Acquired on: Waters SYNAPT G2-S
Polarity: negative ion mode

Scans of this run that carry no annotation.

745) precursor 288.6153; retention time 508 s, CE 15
96.961	65
100.934	100
101.923	39
192.079	31
198.192	33
249.102	43

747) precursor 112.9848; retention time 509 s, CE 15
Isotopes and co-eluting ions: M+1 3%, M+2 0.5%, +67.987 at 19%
57.992	48
65.983	84
94.952	73
99.925	100

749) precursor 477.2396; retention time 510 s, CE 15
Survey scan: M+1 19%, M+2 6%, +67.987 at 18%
102.933	27
102.947	31
106.926	67
116.927	59
138.909	27
146.927	32
146.939	38
160.041	30
162.024	41
186.856	75
252.797	32
279.234	100
301.212	30
304.261	25
340.193	33
346.732	30
348.769	25
356.995	70
368.287	36
395.237	46
430.506	29
431.194	32

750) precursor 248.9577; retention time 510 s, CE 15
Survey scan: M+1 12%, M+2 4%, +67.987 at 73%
90.081	45
136.894	100
137.025	52
221.154	45
239.920	80

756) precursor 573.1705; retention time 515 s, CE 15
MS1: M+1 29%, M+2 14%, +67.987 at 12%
81.019	48
100.934	50
176.975	30
181.009	52
242.980	100
252.133	33
266.789	33
270.861	33
276.903	93
329.185	39
348.827	72
353.209	65
354.791	39
408.861	31
415.278	56
420.056	35
421.292	48
423.279	31
466.201	35
477.001	31
509.201	56
512.724	37

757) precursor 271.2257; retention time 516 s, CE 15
89.024	73
99.083	62
159.894	100
181.891	73
271.223	96

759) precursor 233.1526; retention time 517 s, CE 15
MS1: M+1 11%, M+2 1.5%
51.023	20
59.003	9
59.949	16
72.967	11
92.015	10
99.000	18
140.990	16
145.982	11
154.941	9
166.926	19
171.811	13
173.080	10
178.093	33
185.788	17
188.221	11
191.950	9
196.901	13
207.015	39
210.821	10
218.072	11
224.899	21
233.153	100

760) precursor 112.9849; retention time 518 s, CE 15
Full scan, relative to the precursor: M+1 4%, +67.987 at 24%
99.926	100

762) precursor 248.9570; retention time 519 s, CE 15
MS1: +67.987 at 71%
96.957	100
106.041	61
121.038	78
148.901	86
158.867	61
210.857	78

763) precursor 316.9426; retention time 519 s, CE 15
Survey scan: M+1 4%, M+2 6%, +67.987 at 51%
88.118	28
99.923	18
112.983	34
112.987	100
116.929	29
216.900	17
226.879	13
227.887	18
247.043	15
274.053	40

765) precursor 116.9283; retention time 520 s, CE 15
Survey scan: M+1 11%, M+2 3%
55.133	20
57.802	13
65.546	37
75.237	22
75.644	16
75.835	58
84.622	13
85.204	14
91.071	41
95.501	18
99.659	24
99.926	99
116.929	100

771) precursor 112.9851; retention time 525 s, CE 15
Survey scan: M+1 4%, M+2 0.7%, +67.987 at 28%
56.900	33
99.105	70
99.926	100
100.104	49

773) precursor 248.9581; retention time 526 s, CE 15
112.087	88
133.050	47
159.893	100
159.909	29
183.999	17
214.976	24
222.073	16

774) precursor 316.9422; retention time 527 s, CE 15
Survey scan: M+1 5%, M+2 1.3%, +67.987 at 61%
58.915	20
90.035	29
112.984	100
116.927	59
136.891	20
185.095	20
206.163	54
208.867	22
235.227	29
315.248	33

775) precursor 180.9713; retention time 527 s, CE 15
153.519	100

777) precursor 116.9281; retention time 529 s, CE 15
52.981	70
56.957	18
77.984	34
99.925	100
109.059	18
111.022	45
116.928	96

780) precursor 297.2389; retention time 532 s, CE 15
57.033	27
79.957	34
119.049	34
160.894	23
171.104	26
183.012	32
185.009	58
205.107	26
208.865	37
212.043	40
225.056	29
232.830	73
253.218	55
254.013	39
254.886	100
267.088	26
279.228	40

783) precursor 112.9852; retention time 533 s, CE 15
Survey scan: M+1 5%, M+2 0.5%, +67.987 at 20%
59.959	24
64.010	8
71.939	13
77.904	21
92.948	12
98.884	26
99.925	100
105.000	14

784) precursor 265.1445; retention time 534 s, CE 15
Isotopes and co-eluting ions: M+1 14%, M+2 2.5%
96.960	43
152.891	35
176.898	19
239.087	11
265.142	100

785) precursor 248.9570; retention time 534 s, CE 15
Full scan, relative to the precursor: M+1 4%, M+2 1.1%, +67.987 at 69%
192.078	64
232.831	91
238.079	100

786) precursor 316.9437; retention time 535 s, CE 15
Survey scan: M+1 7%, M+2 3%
99.924	85
112.986	72
129.093	82
171.133	62
184.936	100
216.063	72
234.152	59
254.813	36
255.174	51

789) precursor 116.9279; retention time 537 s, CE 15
54.969	45
57.068	50
61.083	56
70.040	34
79.979	15
99.923	100
99.928	41
100.105	31
100.925	23
101.996	17
113.140	19
116.930	91

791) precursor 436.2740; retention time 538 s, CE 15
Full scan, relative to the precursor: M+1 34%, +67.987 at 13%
85.939	41
100.929	70
122.898	33
145.925	26
160.034	30
161.908	27
167.846	28
172.863	26
184.878	20
187.008	33
208.067	21
236.887	23
239.234	41
263.231	22
304.776	23
308.115	26
329.281	48
371.116	23
375.225	21
378.118	54
419.278	38
436.272	100

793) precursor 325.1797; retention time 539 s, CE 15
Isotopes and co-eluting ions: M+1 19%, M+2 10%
88.933	7
116.927	10
119.051	43
120.052	7
138.020	7
141.990	7
146.937	17
183.007	33
183.012	90
184.010	8
184.021	10
189.928	11
197.024	7
198.031	7
263.775	9
281.149	8
283.230	7
309.239	8
325.179	100

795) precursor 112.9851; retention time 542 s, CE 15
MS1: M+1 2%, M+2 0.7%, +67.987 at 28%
54.021	28
83.931	25
91.932	24
99.925	100
108.148	27

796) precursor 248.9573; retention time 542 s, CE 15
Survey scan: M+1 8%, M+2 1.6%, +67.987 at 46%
107.145	51
117.033	21
137.910	49
181.989	57
189.092	43
217.889	100
234.105	36

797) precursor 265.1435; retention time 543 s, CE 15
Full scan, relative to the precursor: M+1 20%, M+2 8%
79.957	20
96.959	24
135.128	75
151.154	19
155.143	47
157.050	35
164.034	25
185.029	31
207.931	78
265.143	100

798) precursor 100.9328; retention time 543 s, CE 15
61.417	100

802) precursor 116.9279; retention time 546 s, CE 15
99.926	100
100.925	21
116.927	8
116.932	11

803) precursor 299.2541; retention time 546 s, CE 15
100.000	13
114.940	22
134.006	17
138.910	31
185.019	19
202.059	14
214.094	20
243.087	26
253.214	12
256.013	22
266.999	29
281.245	17
284.157	11
299.256	100

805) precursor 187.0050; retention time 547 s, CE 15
85.986	39
107.050	100
108.054	24
170.051	30

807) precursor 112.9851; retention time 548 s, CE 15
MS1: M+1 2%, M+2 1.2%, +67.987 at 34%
61.055	20
74.952	22
82.014	28
88.993	12
99.924	100
102.056	25
110.118	13

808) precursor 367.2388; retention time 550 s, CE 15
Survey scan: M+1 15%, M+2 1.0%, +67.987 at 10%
98.967	25
108.987	19
114.957	33
166.866	33
190.969	38
205.156	18
209.027	20
214.914	34
253.249	24
255.902	19
273.969	16
297.234	20
299.254	100
300.008	18
322.077	28
354.294	47
357.420	19

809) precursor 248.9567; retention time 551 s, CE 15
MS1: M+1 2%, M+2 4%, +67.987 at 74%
116.928	100
121.028	46
136.014	42
159.889	44
173.043	49
220.147	49

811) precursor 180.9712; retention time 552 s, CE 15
119.052	23
137.507	100
148.893	44

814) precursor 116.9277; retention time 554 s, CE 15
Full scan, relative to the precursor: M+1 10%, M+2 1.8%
95.004	36
99.925	100
100.923	9
100.928	47
116.929	60

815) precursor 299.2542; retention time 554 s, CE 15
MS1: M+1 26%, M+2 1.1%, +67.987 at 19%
100.933	13
116.927	25
119.050	14
122.072	30
159.001	15
216.041	13
268.001	19
289.876	19
299.253	100

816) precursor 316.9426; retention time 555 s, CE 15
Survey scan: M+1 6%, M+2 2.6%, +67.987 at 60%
82.039	40
112.985	100
116.929	100
120.082	31
132.902	33
133.045	56
159.893	33
171.140	36
216.827	36
231.001	51
253.217	47
258.841	33
274.794	36

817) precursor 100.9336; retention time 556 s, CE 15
83.932	100

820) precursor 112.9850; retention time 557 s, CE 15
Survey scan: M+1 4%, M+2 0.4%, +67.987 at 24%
70.058	83
99.921	57
99.926	99
100.119	100

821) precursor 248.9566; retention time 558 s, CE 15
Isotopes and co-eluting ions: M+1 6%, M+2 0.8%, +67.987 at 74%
70.968	21
112.982	27
116.925	17
116.929	100
197.099	54
232.830	29
235.069	37

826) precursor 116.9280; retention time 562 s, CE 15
85.930	46
99.926	98
99.931	51
100.924	70
101.922	100

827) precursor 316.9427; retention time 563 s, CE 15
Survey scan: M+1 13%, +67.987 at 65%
91.923	43
116.925	100
122.036	46
136.900	45
193.862	100
210.017	83
225.869	51
299.024	89

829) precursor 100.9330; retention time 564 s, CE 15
100.927	100

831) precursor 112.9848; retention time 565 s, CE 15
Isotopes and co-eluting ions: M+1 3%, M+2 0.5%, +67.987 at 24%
56.911	15
62.019	12
66.911	19
74.931	15
76.060	10
77.983	37
88.883	21
89.963	14
99.925	100

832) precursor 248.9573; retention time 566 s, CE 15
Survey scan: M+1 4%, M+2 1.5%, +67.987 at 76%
124.946	59
148.898	67
159.893	56
180.010	70
206.826	100

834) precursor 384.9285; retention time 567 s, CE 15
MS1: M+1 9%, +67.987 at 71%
68.995	19
94.916	20
96.963	40
99.926	48
112.984	100
116.927	21
119.048	25
127.077	22
136.907	19
138.017	42
181.853	29
201.043	19
204.922	30
206.853	23
206.896	58
266.791	20
273.787	28
311.167	19
323.911	30
331.240	22
356.139	38
369.973	19

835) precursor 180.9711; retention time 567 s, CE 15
93.035	62
119.048	100
121.029	90
155.033	59

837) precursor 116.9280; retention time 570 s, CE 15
62.030	9
80.868	10
95.124	15
99.926	100
100.928	12
104.952	9
116.929	89

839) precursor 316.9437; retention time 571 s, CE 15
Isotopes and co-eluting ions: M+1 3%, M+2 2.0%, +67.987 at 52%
98.937	98
100.928	60
112.983	50
114.933	97
116.927	73
117.930	62
138.912	80
149.063	77
183.851	40
198.899	48
199.851	38
216.046	45
216.835	100
224.118	40
239.085	60
270.094	73
272.789	50
273.782	35
282.125	48
285.061	80
302.035	73

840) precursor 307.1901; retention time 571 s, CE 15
96.961	44
108.024	19
115.923	15
116.927	17
121.025	20
150.917	19
183.012	31
199.169	68
205.153	32
206.867	21
210.023	15
210.956	16
212.266	21
221.989	23
225.930	20
238.836	57
239.075	15
239.837	18
240.189	23
257.162	21
291.807	18
307.188	100

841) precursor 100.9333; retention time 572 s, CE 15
83.930	100
100.932	67

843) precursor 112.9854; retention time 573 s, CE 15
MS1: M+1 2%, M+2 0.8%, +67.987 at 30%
51.901	27
56.078	9
57.937	15
64.051	16
76.024	11
78.986	7
85.070	8
97.931	7
99.925	100
102.074	9
105.941	29
106.106	17
106.889	6

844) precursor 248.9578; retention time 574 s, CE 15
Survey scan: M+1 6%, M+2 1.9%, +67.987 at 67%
87.099	100
119.022	82
164.892	41
206.124	35

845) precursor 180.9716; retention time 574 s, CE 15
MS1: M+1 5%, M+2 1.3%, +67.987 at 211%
119.048	100

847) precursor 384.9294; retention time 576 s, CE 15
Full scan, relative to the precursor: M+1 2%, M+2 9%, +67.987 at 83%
95.050	100
99.929	56
100.934	65
116.930	32
121.001	58
174.935	62
185.874	29
199.853	37
206.896	40
213.012	37
218.865	58
232.828	29
250.996	31
256.233	69
256.826	37
259.781	29
284.065	67
297.084	37
340.198	31

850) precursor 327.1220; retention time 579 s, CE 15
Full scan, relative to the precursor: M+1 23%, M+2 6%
84.938	48
99.923	19
100.930	34
100.934	19
102.950	45
116.928	100
141.908	67
146.935	45
149.967	23
176.927	20
201.072	31
213.051	20
221.852	19
255.170	40
259.056	24
266.129	23
284.172	60
299.254	22
300.257	29
301.106	39
304.305	24
327.119	58

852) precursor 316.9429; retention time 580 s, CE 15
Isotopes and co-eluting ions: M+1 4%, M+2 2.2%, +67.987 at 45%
99.927	59
101.923	22
112.984	42
116.929	100
119.941	21
159.890	27
190.991	68
199.846	26
202.013	45
217.839	17
239.142	18
245.185	20
271.222	45
279.828	32
302.974	17
307.135	43
311.103	16

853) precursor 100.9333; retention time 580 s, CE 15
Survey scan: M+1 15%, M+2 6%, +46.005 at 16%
99.926	100
100.923	21
100.927	52
100.932	28

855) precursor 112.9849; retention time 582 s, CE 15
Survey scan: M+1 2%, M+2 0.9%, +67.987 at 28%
65.963	11
99.925	100
99.988	23
